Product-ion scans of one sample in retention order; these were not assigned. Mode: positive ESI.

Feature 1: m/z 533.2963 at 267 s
79.0539(20)
125.1022(22)
133.0852(20)
145.0993(32)
153.0908(38)
177.1131(23)
185.1364(20)
190.1216(23)
227.1262(48)
229.2436(21)
243.0970(21)
267.1187(26)
277.1771(20)
279.1570(26)
293.1667(36)
298.1690(20)
335.1819(24)
345.1860(35)
387.2336(40)
388.2323(21)
401.2156(52)
419.2416(42)
477.2792(42)
515.2958(20)
516.3058(27)
530.3054(20)
531.2570(77)
531.3032(100)

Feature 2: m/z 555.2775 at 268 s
97.0651(24)
102.0692(11)
107.0821(9)
133.0906(15)
159.1086(10)
173.1158(11)
176.1216(10)
189.1190(9)
199.0924(10)
211.0958(8)
223.1067(9)
229.1319(10)
245.1337(11)
329.1820(10)
396.1718(10)
399.2329(11)
421.8069(13)
428.1699(10)
442.7242(9)
449.5430(9)
534.3469(8)
537.2901(10)
539.2826(11)
552.2556(11)
552.3124(18)
553.2695(24)
553.3300(21)
555.2802(100)

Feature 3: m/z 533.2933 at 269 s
89.0608(34)
143.1066(58)
149.0568(27)
153.0902(32)
189.1105(30)
193.1239(22)
209.1509(24)
225.1366(25)
229.1729(31)
247.1339(27)
291.2007(24)
297.1079(40)
329.1697(25)
353.6682(26)
369.2297(42)
373.1977(53)
387.2398(34)
397.2302(29)
419.2386(25)
433.2608(28)
477.2709(43)
477.3175(36)
511.5372(24)
516.3064(29)
519.3086(24)
530.3161(25)
531.2921(100)
531.3762(40)

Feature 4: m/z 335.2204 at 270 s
123.1114(3)
130.0449(3)
143.0923(3)
153.0900(3)
159.1221(6)
181.0626(4)
185.0509(3)
188.1060(4)
189.0816(3)
189.1081(3)
202.0790(5)
205.0405(3)
207.1074(3)
231.1066(3)
231.1297(3)
233.1194(3)
242.1024(4)
263.0784(4)
281.1528(4)
285.1173(3)
307.1536(3)
311.1004(3)
319.2070(3)
326.1337(3)
333.1638(7)
333.1974(5)
333.6689(3)
335.2167(100)

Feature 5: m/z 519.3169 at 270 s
103.0745(15)
115.0751(15)
143.1093(12)
189.1159(18)
199.1278(17)
203.1375(10)
221.1098(10)
236.1736(11)
240.1242(12)
247.1489(11)
251.1222(12)
341.1975(12)
345.2337(21)
355.2096(11)
359.2431(17)
373.2142(21)
387.2386(15)
393.2407(12)
415.8939(14)
427.2996(11)
439.1966(12)
483.2915(12)
499.2953(15)
501.2960(26)
501.3400(12)
516.2842(12)
517.2821(60)
519.3234(100)

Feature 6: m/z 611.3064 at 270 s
85.0639(16)
87.0455(12)
121.1042(8)
123.0796(8)
143.1178(8)
159.1120(9)
189.1071(8)
227.1171(9)
245.1344(8)
247.1223(15)
282.9656(7)
306.1198(7)
334.1631(8)
420.2505(11)
423.2011(10)
425.2226(9)
437.2150(17)
447.1779(7)
539.2448(8)
545.1406(9)
591.3228(8)
608.3110(15)
608.3458(20)
608.3951(17)
609.3223(29)
609.3672(19)
609.7057(7)
611.3040(100)

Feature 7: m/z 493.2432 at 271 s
109.0981(10)
119.0854(7)
125.0954(7)
143.1036(8)
151.1092(7)
177.0898(7)
205.1316(6)
209.1285(7)
211.1019(7)
217.1612(6)
241.0730(6)
249.1088(17)
251.1689(8)
279.1247(10)
288.9992(6)
303.2025(6)
305.0946(6)
305.1373(13)
335.2159(7)
377.2438(9)
418.2100(6)
433.2596(9)
483.2682(6)
490.2403(9)
490.2809(19)
491.2657(42)
491.2967(44)
493.2428(100)

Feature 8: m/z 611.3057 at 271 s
101.0587(16)
107.0891(7)
133.0904(11)
145.1041(10)
176.0752(7)
187.0990(7)
227.1275(8)
243.1671(8)
245.1353(7)
263.0791(6)
292.2125(7)
337.1094(7)
341.1115(6)
369.2416(10)
415.2321(8)
423.2027(10)
437.2183(15)
457.8407(6)
461.2118(7)
483.0655(6)
500.4675(8)
514.3354(7)
539.3074(7)
608.4138(8)
608.8674(7)
609.3007(19)
609.3531(31)
611.3038(100)

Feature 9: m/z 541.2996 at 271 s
93.0718(10)
123.0805(9)
133.0866(10)
143.0737(8)
143.1047(13)
163.1087(9)
164.0500(8)
172.1061(10)
177.1196(18)
178.0606(11)
195.1133(12)
199.1313(12)
217.1596(13)
265.1367(9)
298.1416(9)
320.1044(9)
353.1992(18)
363.2044(9)
382.2288(9)
387.2342(12)
505.3464(10)
526.2733(10)
526.3813(9)
538.1934(10)
538.3037(10)
539.2849(21)
539.7567(11)
541.3029(100)

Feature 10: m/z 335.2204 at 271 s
93.0679(6)
95.0878(7)
129.0699(6)
138.0681(6)
142.0814(9)
165.0868(5)
177.1270(10)
184.0750(5)
185.1268(7)
194.0753(7)
194.1233(5)
195.0501(6)
197.0784(5)
197.1199(6)
204.0964(5)
204.1325(5)
219.2159(6)
247.1706(6)
260.2108(6)
272.2229(5)
284.1383(8)
292.1539(5)
298.2386(8)
306.1404(7)
327.1463(6)
333.1609(7)
333.2016(11)
335.2168(100)

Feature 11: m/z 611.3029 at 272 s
83.0860(7)
89.0610(13)
107.0827(7)
123.0849(8)
137.0844(7)
179.0645(8)
206.0483(7)
225.0741(17)
227.1324(8)
285.1434(8)
339.2178(8)
383.3480(8)
415.2258(8)
423.2028(15)
427.1656(9)
433.1855(9)
437.2090(10)
498.7494(8)
539.2155(8)
573.3384(10)
595.3566(9)
595.3972(7)
608.3252(12)
608.3602(14)
608.4230(7)
608.8382(11)
609.3250(66)
611.3076(100)

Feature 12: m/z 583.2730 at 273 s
107.0864(13)
133.0880(20)
139.1129(10)
145.1022(13)
161.1233(9)
175.1331(9)
233.1203(9)
276.1308(9)
277.1121(9)
277.1559(9)
405.2248(9)
409.1751(15)
412.2374(10)
419.7671(9)
420.1519(8)
426.2584(11)
436.1992(9)
465.2414(9)
478.2675(9)
485.0596(9)
525.2842(9)
549.3372(13)
580.0081(10)
580.3341(29)
581.2882(20)
581.3331(43)
581.3664(30)
583.2748(100)

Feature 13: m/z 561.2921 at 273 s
89.0573(22)
103.0740(24)
124.0820(21)
146.0950(37)
157.0850(21)
171.1062(33)
173.0925(31)
175.1143(31)
199.0951(27)
209.1604(28)
213.1137(48)
227.1281(60)
228.1303(28)
319.1914(21)
351.1801(26)
355.1898(31)
373.1865(41)
384.2143(42)
387.2056(37)
401.2151(59)
445.2600(25)
525.2665(34)
526.2772(45)
541.2744(23)
543.2791(53)
545.3465(25)
559.2401(39)
559.3232(100)

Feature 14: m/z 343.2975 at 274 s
125.0977(6)
150.0639(4)
159.0776(4)
167.1075(4)
169.1030(5)
185.1356(4)
201.0647(5)
205.1998(4)
236.0971(4)
237.0872(4)
238.0958(3)
240.2324(100)
241.2377(13)
258.0956(4)
266.1389(4)
276.1729(4)
278.1818(4)
293.0773(4)
293.1769(6)
301.1047(4)
307.1939(6)
311.2144(4)
323.2546(3)
323.3049(5)
341.1949(7)
341.2285(5)
341.3153(15)
343.2953(14)

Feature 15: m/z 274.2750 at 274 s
85.0635(3)
88.0772(3)
95.0862(4)
100.0857(4)
109.1006(7)
136.1199(4)
140.0705(4)
141.1242(5)
149.0583(4)
153.0896(3)
155.0055(3)
155.1077(3)
160.0775(3)
179.0583(5)
184.0764(4)
185.0511(4)
187.1524(3)
199.1472(3)
203.0503(3)
216.0937(4)
227.2223(3)
230.2287(4)
244.2002(8)
247.1341(3)
256.2610(8)
259.1127(3)
274.2748(100)

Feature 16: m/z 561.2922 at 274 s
102.0654(32)
126.1011(44)
131.0932(32)
133.0831(73)
143.1078(44)
151.1166(36)
171.1004(35)
181.0515(39)
185.0850(32)
189.1134(32)
227.1248(83)
228.1302(38)
355.1774(32)
373.1903(82)
377.2213(37)
380.2140(32)
397.2179(72)
401.2123(51)
401.2396(46)
500.2675(31)
523.2585(32)
525.2646(86)
543.2790(86)
543.3156(50)
558.3010(35)
559.1891(42)
559.3045(100)
561.2880(75)

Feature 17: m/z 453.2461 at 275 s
109.0739(7)
112.0352(7)
123.0401(10)
123.0760(7)
139.0327(10)
149.0661(8)
152.0659(8)
163.1095(13)
165.1136(8)
201.0767(7)
211.2498(7)
227.1292(9)
237.1142(8)
252.1779(7)
257.0311(8)
265.1439(8)
295.1562(17)
367.1768(7)
390.3177(9)
409.2100(7)
415.2383(8)
416.2155(9)
433.2500(9)
437.1917(7)
451.1638(7)
451.2064(8)
451.2616(57)
453.2482(100)

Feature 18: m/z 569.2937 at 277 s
113.0579(2)
131.0711(3)
155.1083(3)
177.0535(3)
211.0956(3)
227.1305(2)
249.1474(3)
251.1207(2)
305.8221(3)
314.1935(3)
351.2210(3)
381.1851(5)
395.1988(6)
396.2216(4)
409.1760(7)
409.2213(2)
411.2325(2)
415.2474(3)
423.1981(4)
432.2849(2)
465.7428(2)
553.3436(3)
565.3616(2)
566.2504(2)
566.3217(2)
566.3858(12)
567.3185(8)
569.2955(100)

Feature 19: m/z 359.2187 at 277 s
89.0547(8)
97.0621(7)
99.0500(14)
109.1028(7)
118.0846(7)
128.0336(9)
151.1113(10)
171.0943(10)
175.1145(8)
184.0715(10)
193.1333(10)
213.1515(7)
232.0600(7)
267.1992(7)
268.1384(9)
275.2058(7)
292.1430(9)
297.1454(10)
298.2784(8)
307.1376(8)
318.1238(11)
323.1932(11)
324.2723(8)
335.6548(9)
356.0352(7)
357.2159(12)
357.2593(39)
359.2170(100)

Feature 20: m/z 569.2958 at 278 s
107.0841(3)
152.1171(3)
184.0756(5)
189.1187(3)
193.1213(3)
199.0968(3)
199.1454(3)
205.1006(3)
227.1229(4)
245.1412(5)
275.1644(4)
351.1730(3)
367.1780(3)
381.1893(8)
394.2255(6)
395.1996(3)
409.1826(9)
409.2219(9)
411.2005(3)
452.1480(3)
453.2488(4)
565.3618(4)
565.6931(3)
566.3721(12)
566.4518(3)
567.2771(8)
567.3233(13)
569.2929(100)

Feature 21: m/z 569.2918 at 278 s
85.0645(3)
89.0596(5)
138.1385(3)
143.1105(3)
146.0597(3)
157.0900(4)
177.0491(4)
191.1396(3)
217.1272(4)
221.1418(5)
227.1282(5)
229.1381(3)
239.1520(4)
251.1271(4)
268.1669(4)
272.1728(4)
320.2027(3)
351.1480(4)
381.1884(6)
409.2053(4)
535.2204(3)
551.3435(4)
553.3019(4)
566.3162(4)
566.3746(15)
567.3121(34)
567.3697(8)
569.2936(100)

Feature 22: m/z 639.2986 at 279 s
121.1024(7)
124.0798(9)
133.0852(6)
161.1053(7)
184.0726(7)
199.1149(5)
211.0952(6)
251.1286(8)
263.0800(6)
267.1379(6)
273.2177(8)
319.2336(10)
342.1479(6)
357.2039(5)
365.2025(6)
451.2051(7)
496.2682(6)
618.3667(8)
619.4035(7)
625.3268(5)
635.3784(6)
636.3057(7)
636.3619(9)
636.3969(14)
637.3223(12)
637.3565(23)
637.3924(12)
639.2990(100)

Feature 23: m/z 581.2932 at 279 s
89.0559(17)
95.0481(9)
127.1126(10)
133.0889(14)
151.1130(10)
153.0865(13)
167.0634(11)
167.1049(11)
177.1117(13)
180.0590(9)
184.0721(12)
189.0983(13)
209.0826(14)
265.0950(11)
327.1494(9)
335.2220(9)
363.2257(14)
395.2498(8)
407.2031(10)
427.2342(9)
437.2424(9)
457.2374(10)
476.9963(19)
521.3141(11)
557.8313(9)
578.3360(16)
579.3473(67)
581.2987(100)

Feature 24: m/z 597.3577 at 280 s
89.0605(32)
109.0740(14)
111.0791(11)
133.0851(14)
151.1134(16)
178.0947(8)
191.1232(9)
209.1487(10)
221.1158(10)
227.1752(9)
240.0546(10)
265.1394(10)
293.8206(9)
307.2019(10)
331.2152(12)
363.2268(11)
410.2579(9)
411.2021(9)
467.2943(9)
555.0151(9)
558.3579(9)
580.3298(10)
594.2988(16)
594.3295(17)
595.2135(9)
595.3356(53)
595.3883(30)
597.3569(100)

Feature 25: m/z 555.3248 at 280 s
81.0692(54)
125.0995(43)
133.0873(92)
135.1221(57)
147.1095(38)
155.0339(38)
175.1494(53)
227.1235(39)
245.1347(51)
247.1221(56)
265.1739(57)
297.1287(40)
323.2202(50)
357.2256(45)
367.2200(40)
387.2433(47)
409.2231(41)
471.1444(45)
521.3153(39)
535.3333(55)
537.3374(48)
539.2827(39)
539.3208(55)
552.3749(43)
553.2018(48)
553.2415(39)
553.3057(100)
553.6728(70)

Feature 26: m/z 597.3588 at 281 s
89.0602(22)
101.0613(11)
124.0823(11)
143.1046(12)
181.1157(14)
189.1140(13)
215.1425(12)
223.0616(10)
227.1277(19)
233.1463(13)
275.0060(16)
296.1547(11)
323.2200(10)
336.1883(11)
353.2270(14)
363.2409(10)
381.1996(12)
401.2335(12)
407.2350(10)
409.2472(12)
419.2692(11)
423.1987(10)
579.4382(12)
583.3179(14)
594.3340(11)
595.2729(41)
595.3433(76)
597.3521(100)

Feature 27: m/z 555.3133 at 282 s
111.0765(3)
115.0716(6)
121.1101(4)
122.0674(3)
141.0904(4)
147.1117(4)
153.0886(3)
167.1054(4)
184.0706(5)
194.7648(3)
245.1375(5)
291.1169(3)
335.1884(3)
338.0021(3)
369.2659(3)
385.2188(4)
393.2060(3)
395.1961(6)
396.2797(3)
397.2095(3)
495.2780(3)
535.3394(3)
539.3326(4)
541.3047(4)
553.0511(3)
553.2615(9)
553.3228(8)
555.3113(100)

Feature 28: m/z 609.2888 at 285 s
89.0603(10)
125.0944(8)
151.0676(7)
172.0488(5)
189.1112(7)
195.0633(6)
209.0799(9)
213.1390(5)
227.1474(7)
228.1316(6)
245.0715(9)
263.0795(6)
287.1842(5)
309.1406(5)
317.1831(6)
324.1622(7)
355.7077(5)
388.2159(5)
418.2326(5)
421.1788(6)
423.2028(6)
569.3503(6)
575.3598(7)
581.3215(5)
606.3416(5)
606.4388(5)
607.3002(36)
609.2886(100)

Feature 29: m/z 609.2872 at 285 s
81.0714(4)
89.0619(9)
115.0765(6)
133.0933(3)
143.1137(4)
167.0674(3)
181.0855(3)
211.0975(4)
221.1369(4)
223.0919(4)
227.1171(4)
231.1528(4)
333.2007(4)
335.1431(3)
384.1801(3)
421.1859(7)
424.1989(4)
446.2492(4)
539.2838(4)
574.3565(3)
575.3443(4)
588.3493(5)
593.3380(4)
606.3601(4)
606.3983(3)
607.3351(16)
607.3862(6)
609.2879(100)

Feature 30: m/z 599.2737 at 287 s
87.0424(20)
100.0858(16)
115.0729(12)
129.0923(15)
133.0803(11)
143.1079(12)
199.0677(12)
213.1084(14)
217.0737(14)
227.1278(13)
245.0625(13)
249.1613(17)
357.2115(14)
377.2161(11)
409.2220(11)
410.1964(14)
411.1714(13)
415.2047(12)
553.3264(14)
567.3151(11)
581.3462(13)
583.2986(12)
585.9390(14)
596.3137(12)
596.3562(15)
597.2876(100)
597.3308(64)
599.2799(61)

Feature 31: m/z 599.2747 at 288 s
89.0628(9)
117.0912(13)
121.1011(12)
133.0875(10)
173.1177(11)
191.1308(12)
193.1217(12)
195.0992(10)
202.1294(13)
227.0561(11)
227.1303(20)
231.0576(17)
245.0702(12)
245.1418(10)
263.0789(19)
281.1385(11)
353.1994(10)
411.1631(19)
411.2519(10)
425.1999(12)
475.2704(11)
567.3207(17)
583.3405(12)
596.3160(21)
596.3519(18)
597.2860(32)
597.3599(32)
599.2723(100)

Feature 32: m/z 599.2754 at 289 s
87.0455(12)
89.0593(38)
116.0725(12)
133.0825(14)
172.1349(12)
173.1136(13)
176.1250(15)
213.1125(14)
221.1382(11)
226.1191(11)
227.1294(14)
239.1320(12)
249.1573(12)
300.2600(11)
333.2006(14)
411.1659(29)
412.1796(17)
412.3315(12)
423.2010(13)
435.2010(12)
487.3419(15)
525.3538(17)
581.3277(12)
585.3312(13)
596.3159(34)
597.2842(43)
597.3289(39)
599.2728(100)

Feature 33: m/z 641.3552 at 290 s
89.0603(17)
133.0814(14)
142.1215(15)
144.0777(14)
147.1013(28)
151.1114(19)
178.0614(12)
189.1143(18)
213.1086(15)
225.1119(13)
235.1574(14)
245.0807(14)
293.2088(14)
315.1985(13)
319.1927(19)
321.1540(14)
333.1689(14)
333.1992(14)
433.2564(13)
451.2322(13)
605.2857(19)
623.3356(19)
625.3564(15)
638.3197(15)
638.4009(15)
639.3298(100)
639.3831(20)
641.3538(88)

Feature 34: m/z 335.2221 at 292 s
99.0792(15)
105.0707(14)
119.0949(14)
123.0374(14)
123.1180(13)
158.1128(13)
163.1085(13)
172.1208(13)
179.1402(16)
189.0451(19)
189.1107(19)
199.1397(13)
201.1650(100)
202.1684(23)
215.1395(13)
223.0669(13)
229.1380(14)
247.1711(41)
251.1731(14)
261.1675(14)
263.0787(32)
271.2047(50)
272.2099(18)
289.2050(14)
317.1999(19)
317.2199(28)
333.1625(29)
333.2046(70)

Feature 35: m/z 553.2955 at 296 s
147.1203(9)
151.0735(10)
169.1249(9)
171.1004(13)
175.0980(9)
177.1122(10)
184.1309(9)
221.1160(9)
223.1354(9)
227.1952(9)
239.1383(12)
253.0572(9)
253.1380(10)
260.1414(9)
265.1870(9)
285.1076(11)
297.9815(10)
336.1861(12)
347.2286(9)
371.2228(9)
391.2309(13)
495.2390(10)
537.3390(9)
550.3080(12)
550.3399(9)
550.3776(14)
551.3163(54)
553.3004(100)

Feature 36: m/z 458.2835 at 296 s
109.1017(34)
136.1194(31)
165.1385(31)
171.1380(100)
182.1228(44)
191.1138(38)
191.1416(31)
205.1201(53)
212.1562(33)
214.1201(35)
228.1070(38)
229.1449(40)
255.1537(49)
289.1070(31)
306.2611(45)
319.1504(31)
326.3142(44)
344.1861(44)
350.6978(33)
361.1939(38)
366.1703(32)
372.2000(32)
397.8858(32)
425.1550(47)
438.2594(39)
438.3514(31)
440.5001(38)
440.7015(33)

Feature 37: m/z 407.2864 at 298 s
95.0484(10)
102.0662(7)
143.1068(8)
159.1213(10)
166.0926(8)
169.0839(7)
183.1029(7)
193.0159(7)
195.1433(7)
209.0522(7)
221.1165(8)
240.0772(7)
243.1419(8)
247.0511(7)
261.0586(12)
265.0583(9)
277.1139(7)
287.1288(7)
290.1515(8)
291.1678(11)
298.1729(8)
335.1602(9)
376.0960(10)
387.0936(7)
405.2302(18)
405.2717(10)
405.3038(12)
407.2868(100)

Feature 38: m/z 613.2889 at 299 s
89.0608(17)
101.0578(11)
133.0851(15)
153.0883(8)
177.1107(9)
227.0541(8)
227.1265(19)
245.0723(23)
263.0829(33)
303.1035(7)
334.1728(7)
413.2654(7)
423.1918(15)
425.1865(37)
426.1813(8)
453.1824(15)
455.2156(11)
471.1783(8)
537.2591(8)
593.3267(7)
595.4319(7)
597.3225(17)
598.3221(9)
609.8733(9)
610.3337(16)
611.3041(68)
611.3377(56)
613.2917(100)

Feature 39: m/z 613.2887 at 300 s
89.0604(9)
125.0922(8)
133.1027(12)
189.1103(12)
191.1304(8)
217.0744(11)
227.0565(13)
227.1319(19)
243.0543(8)
245.0670(21)
263.0782(26)
283.0879(7)
299.1565(9)
301.0955(10)
307.1505(7)
373.2264(10)
425.1830(31)
426.1880(8)
427.1890(8)
429.2482(8)
453.1830(8)
455.2077(7)
499.2043(7)
597.3254(11)
604.3298(8)
610.3448(14)
611.3066(62)
613.2880(100)

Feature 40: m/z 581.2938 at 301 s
89.0614(13)
119.0858(8)
133.0869(19)
177.1224(6)
184.1044(6)
193.0803(8)
203.1055(8)
217.0685(7)
221.1407(11)
227.1407(11)
293.2159(7)
336.1908(6)
351.2131(7)
363.2086(11)
363.2640(8)
393.1990(8)
405.2259(6)
407.1916(10)
447.2836(8)
481.3631(7)
551.3217(7)
561.2825(8)
567.3337(7)
578.3400(19)
579.2695(7)
579.3468(26)
579.4070(6)
581.2937(100)

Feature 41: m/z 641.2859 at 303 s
97.0621(8)
139.0752(7)
153.0966(7)
175.0933(10)
189.1126(6)
213.1118(6)
217.1431(9)
227.0590(12)
227.1270(62)
245.0709(28)
263.0770(10)
335.2220(6)
337.2469(8)
397.1522(7)
401.2166(12)
453.1812(47)
454.1487(7)
454.1982(11)
455.2298(8)
469.2470(9)
471.1912(25)
472.1891(8)
607.3112(7)
625.3344(9)
638.3731(6)
638.6272(7)
639.3342(27)
641.2910(100)

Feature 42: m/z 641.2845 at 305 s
115.0775(4)
126.0987(4)
175.1095(4)
177.1134(4)
191.1280(6)
209.0484(11)
227.0437(4)
227.1292(15)
245.0676(28)
249.0573(4)
259.0835(4)
263.0800(29)
283.0878(4)
301.0950(8)
453.1779(31)
454.1800(7)
460.3190(4)
471.1901(8)
472.2009(7)
596.3447(4)
607.3171(4)
611.3444(4)
623.3378(5)
638.3237(5)
638.3844(11)
639.3263(16)
639.3770(8)
641.2823(100)

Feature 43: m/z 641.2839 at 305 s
87.0451(6)
89.0614(7)
95.0868(12)
171.0994(7)
177.1339(6)
184.0735(7)
219.1258(7)
227.0653(12)
227.1263(15)
228.1319(12)
245.0726(9)
251.1355(7)
263.0799(25)
287.1089(6)
302.0964(10)
327.2046(7)
397.2155(7)
407.2134(7)
415.1643(7)
415.2392(7)
453.1834(25)
454.1724(7)
455.2653(7)
471.1971(17)
623.3474(7)
638.3181(11)
639.3297(36)
641.2839(100)

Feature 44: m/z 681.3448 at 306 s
133.0867(11)
143.1052(7)
173.1158(10)
177.1071(6)
184.0702(16)
211.0981(8)
227.1305(9)
255.8199(6)
259.0804(8)
267.1172(6)
282.1551(6)
283.1851(6)
301.0665(5)
366.1851(6)
437.2166(9)
465.2698(6)
478.2694(6)
492.2721(6)
505.2894(5)
509.6009(5)
661.4283(9)
665.3630(5)
678.3298(9)
679.3267(19)
679.3907(26)
679.4603(72)
679.5200(7)
681.3427(100)

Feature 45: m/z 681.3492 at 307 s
89.0605(3)
125.0921(3)
133.0834(4)
143.1092(4)
155.1470(3)
161.1172(3)
175.1184(3)
177.1130(3)
184.0732(12)
221.1480(3)
233.0747(3)
283.1546(3)
311.2584(3)
367.1962(3)
397.2246(4)
489.2618(4)
493.2374(7)
497.2782(4)
593.3544(5)
607.3696(3)
678.3121(3)
678.3645(3)
678.4520(7)
679.3162(15)
679.3875(9)
679.4609(27)
679.6755(3)
681.3459(100)

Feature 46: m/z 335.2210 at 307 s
111.1236(6)
123.1177(4)
127.0760(4)
165.9912(5)
171.1193(4)
179.0257(4)
179.1047(5)
185.0462(6)
188.0645(4)
199.0598(4)
214.0538(5)
235.1378(7)
245.0518(4)
257.1058(4)
261.1982(4)
270.9742(4)
271.1193(6)
278.1769(6)
279.1836(5)
287.1866(4)
291.1375(5)
294.2415(5)
296.1497(7)
297.1697(6)
321.2020(4)
325.1644(4)
333.2000(12)
335.2194(100)

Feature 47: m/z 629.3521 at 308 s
153.0931(17)
189.0848(14)
189.1111(60)
197.0814(13)
199.1249(18)
211.0909(22)
213.1131(14)
225.1132(15)
227.1270(40)
245.1411(13)
256.0718(15)
257.0635(16)
268.1811(17)
323.1627(12)
369.2381(30)
387.2436(26)
388.2366(24)
437.2191(18)
438.2170(20)
441.2512(28)
469.2441(45)
552.1100(14)
597.3341(25)
611.3392(72)
612.3365(19)
626.3257(100)
626.3883(15)
627.3327(37)

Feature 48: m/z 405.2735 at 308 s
95.0794(10)
152.1041(9)
166.0875(12)
209.0260(11)
211.1033(8)
225.0793(9)
225.1309(8)
231.0600(8)
234.1024(8)
244.1168(12)
270.1756(12)
276.2750(14)
289.1422(9)
293.1440(8)
297.1915(8)
300.9916(8)
314.2418(8)
335.1931(8)
341.2540(13)
345.2380(19)
352.6895(8)
358.1196(11)
369.1643(11)
391.3116(9)
395.7100(9)
403.2415(13)
403.2868(9)
405.2761(100)

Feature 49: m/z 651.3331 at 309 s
133.0883(18)
173.0998(9)
177.1087(7)
184.0747(10)
220.1565(5)
227.1251(18)
231.1608(7)
233.0981(9)
270.1597(5)
281.1390(10)
306.1423(5)
323.1238(8)
335.2246(8)
337.2341(12)
371.2327(6)
383.2164(8)
393.2312(7)
403.2199(6)
409.2167(16)
447.3132(8)
507.2981(6)
549.2571(6)
578.3062(6)
580.2587(7)
638.9688(6)
648.3621(9)
649.3553(30)
651.3369(100)

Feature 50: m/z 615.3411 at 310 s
111.0743(15)
119.0878(15)
123.0846(15)
153.0936(13)
189.1090(21)
211.0931(13)
227.1294(26)
239.1307(13)
244.9254(15)
245.1386(15)
247.9281(13)
295.1693(14)
314.6626(13)
335.2165(12)
379.2076(14)
391.2133(14)
397.2149(14)
399.2006(15)
415.2339(31)
427.2377(40)
461.2728(14)
579.3081(20)
597.3083(12)
598.3287(20)
611.7690(13)
612.2785(19)
612.3425(100)
613.3240(46)

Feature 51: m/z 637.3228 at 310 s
83.0480(12)
89.0595(18)
133.0852(10)
184.0802(9)
189.1271(11)
244.0539(7)
246.1415(8)
278.1440(7)
283.1748(7)
288.1844(7)
293.2116(7)
296.9979(7)
307.1873(7)
420.2456(7)
437.2132(9)
451.2342(9)
570.3318(9)
617.3454(7)
633.4272(7)
634.2946(7)
634.3657(16)
634.4292(18)
634.8949(9)
635.2953(16)
635.3388(19)
635.3762(20)
635.4229(12)
637.3207(100)
